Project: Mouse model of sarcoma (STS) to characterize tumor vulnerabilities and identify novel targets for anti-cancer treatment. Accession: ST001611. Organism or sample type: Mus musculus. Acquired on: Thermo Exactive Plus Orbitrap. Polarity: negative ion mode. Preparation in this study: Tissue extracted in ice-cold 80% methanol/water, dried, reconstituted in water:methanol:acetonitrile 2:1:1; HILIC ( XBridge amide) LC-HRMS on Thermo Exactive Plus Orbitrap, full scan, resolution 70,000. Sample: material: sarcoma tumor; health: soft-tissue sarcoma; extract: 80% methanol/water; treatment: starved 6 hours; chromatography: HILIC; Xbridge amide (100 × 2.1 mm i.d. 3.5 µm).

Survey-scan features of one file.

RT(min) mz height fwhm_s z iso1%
1.41 141.017 1.1e6 13 - -
1.43 73.029 5.3e5 20 - -
1.48 187.007 1.7e6 11 1 8
1.48 265.148 5.5e5 8 1 16
1.48 248.080 3.8e5 10 2 28
1.50 325.184 4.4e7 8 1 20
1.50 311.169 4.3e7 8 1 18
1.50 339.200 2.0e7 8 1 20
1.50 297.153 1.6e7 8 1 16
1.50 172.991 5.5e6 10 1 7
1.50 183.010 7.5e5 8 1 10
1.50 353.214 5.3e5 7 1 24
1.50 337.184 3.3e5 8 1 21
1.52 323.169 5.9e5 8 1 21
1.52 309.153 5.2e5 10 1 19
1.52 283.138 4.1e5 8 1 15
1.52 295.138 3.5e5 10 1 18
1.55 212.002 3.2e6 9 1 8
1.55 213.964 3.1e5 10 - -
1.59 141.017 1.0e6 11 - -
1.59 118.904 3.4e5 6 - -
1.59 116.907 3.3e5 6 - -
1.64 202.029 6.0e5 9 1 6
1.64 146.908 3.2e5 10 - -
1.67 327.233 6.5e6 7 1 23
1.69 303.233 7.7e6 9 1 23
1.69 277.217 6.4e6 6 1 19
1.69 329.249 1.6e6 9 1 24
1.69 251.202 9.4e5 6 1 20
1.69 82.954 8.1e5 5 - -
1.69 301.217 7.8e5 10 1 20
1.69 114.936 6.2e5 16 - -
1.69 223.170 4.8e5 6 1 17
1.69 241.181 4.6e5 8 1 20
1.69 239.165 3.7e5 6 - -
1.69 319.228 3.6e5 6 1 23
1.69 84.951 3.1e5 6 - -
1.71 279.233 7.0e7 7 1 20
1.71 253.217 2.0e7 7 1 17
1.71 227.202 1.1e7 7 1 15
